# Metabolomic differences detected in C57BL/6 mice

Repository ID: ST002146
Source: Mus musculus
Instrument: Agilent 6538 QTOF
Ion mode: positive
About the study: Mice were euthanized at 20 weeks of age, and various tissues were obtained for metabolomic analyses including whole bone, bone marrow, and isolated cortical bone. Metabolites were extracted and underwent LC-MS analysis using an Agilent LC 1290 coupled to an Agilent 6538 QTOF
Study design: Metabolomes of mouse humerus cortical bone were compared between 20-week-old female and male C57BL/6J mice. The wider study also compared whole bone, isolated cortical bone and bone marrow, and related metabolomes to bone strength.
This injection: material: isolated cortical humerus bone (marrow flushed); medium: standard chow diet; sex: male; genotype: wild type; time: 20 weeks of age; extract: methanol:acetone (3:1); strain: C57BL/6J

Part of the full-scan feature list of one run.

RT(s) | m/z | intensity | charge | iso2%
146 | 753.826 | 5.1e3 | - | -
146 | 821.808 | 4.7e3 | - | -
146 | 668.844 | 4.4e3 | - | -
146 | 218.108 | 4.2e3 | - | -
146 | 804.819 | 3.6e3 | - | -
146 | 1035.629 | 2.6e3 | - | -
146 | 478.906 | 2.4e3 | - | -
146 | 482.811 | 2.3e3 | - | -
146 | 154.082 | 2.1e3 | - | -
146 | 1025.770 | 2.1e3 | - | -
146 | 1110.748 | 2.0e3 | - | -
146 | 467.287 | 1.9e3 | - | -
146 | 1229.728 | 1.7e3 | - | -
147 | 600.860 | 5.6e3 | - | -
147 | 928.612 | 4.3e3 | - | -
147 | 736.831 | 4.2e3 | - | -
147 | 189.067 | 3.0e3 | - | -
147 | 213.139 | 2.5e3 | - | -
147 | 1042.761 | 2.3e3 | - | -
147 | 128.140 | 2.0e3 | - | -
147 | 1001.549 | 1.9e3 | - | -
147 | 796.847 | 1.8e3 | - | -
147 | 1001.811 | 1.8e3 | - | -
147 | 1076.762 | 1.7e3 | - | -
147 | 864.833 | 1.7e3 | - | -
147 | 1093.752 | 1.7e3 | - | -
147 | 423.934 | 1.4e3 | - | -
149 | 389.175 | 9.2e3 | 1 | -
149 | 121.102 | 7.5e3 | - | -
149 | 447.901 | 7.4e3 | - | -
149 | 551.305 | 6.8e3 | 2 | -
149 | 379.913 | 5.8e3 | - | -
149 | 275.107 | 5.2e3 | - | -
149 | 886.567 | 4.4e3 | - | -
149 | 371.159 | 4.0e3 | - | -
149 | 387.941 | 3.7e3 | - | -
149 | 297.974 | 3.7e3 | - | -
149 | 872.805 | 3.4e3 | - | -
149 | 957.786 | 2.8e3 | - | -
149 | 855.816 | 2.5e3 | - | -
